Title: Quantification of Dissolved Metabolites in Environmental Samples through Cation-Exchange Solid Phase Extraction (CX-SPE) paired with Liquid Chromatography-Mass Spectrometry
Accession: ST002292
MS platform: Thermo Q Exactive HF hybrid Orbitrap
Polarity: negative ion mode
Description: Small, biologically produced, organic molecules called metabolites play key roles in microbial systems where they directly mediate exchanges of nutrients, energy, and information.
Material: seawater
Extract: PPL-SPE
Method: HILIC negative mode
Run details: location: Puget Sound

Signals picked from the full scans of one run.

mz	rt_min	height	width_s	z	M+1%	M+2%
61.998	5.79	8.9e4	52	-	-	-
212.018	5.79	6.7e4	32	-	-	-
123.019	5.79	6.6e4	35	-	-	-
113.060	5.79	5.3e4	104	-	-	-
266.116	5.79	4.5e4	10	-	-	-
206.068	5.79	4.5e4	13	-	-	-
154.061	5.79	4.4e4	26	-	-	-
61.004	5.82	6.3e4	11	-	-	-
227.112	5.84	7.0e4	25	-	-	-
212.874	5.84	6.2e4	60	-	-	-
241.217	5.85	5.6e4	48	-	-	-
63.999	5.87	6.6e4	82	-	-	-
61.036	5.87	5.5e4	19	-	-	-
239.113	5.89	4.8e4	187	-	-	-
257.240	5.89	4.7e4	103	-	-	-
94.931	5.89	4.6e4	14	-	-	-
248.080	5.89	4.5e4	8	-	-	-
149.046	5.90	1.4e5	6	-	-	-
211.912	5.90	7.1e4	7	-	-	-
386.183	5.90	4.6e4	44	-	-	-
61.115	5.92	1.6e5	8	-	-	-
167.053	5.93	1.1e5	26	-	-	-
196.065	5.95	9.6e4	46	-	-	-
228.205	5.95	4.1e4	19	-	-	-
115.050	5.96	4.9e4	20	-	-	-
233.155	5.98	4.9e4	94	-	-	-
265.157	5.98	4.6e4	120	-	-	-
91.039	5.98	4.0e4	38	-	-	-
212.131	5.99	7.2e4	67	-	-	-
98.035	6.01	7.7e4	9	-	-	-
76.003	6.01	5.7e4	5	-	-	-
144.974	6.01	4.7e4	59	-	-	-
300.980	6.01	4.5e4	15	-	-	-
223.073	6.01	4.5e4	11	-	-	-
127.075	6.01	4.0e4	19	-	-	-
140.985	6.03	8.2e4	16	-	-	-
101.060	6.04	1.5e5	213	-	-	-
61.017	6.06	2.5e5	11	-	-	-
185.154	6.06	4.5e4	59	-	-	-
269.249	6.06	4.4e4	16	-	-	-
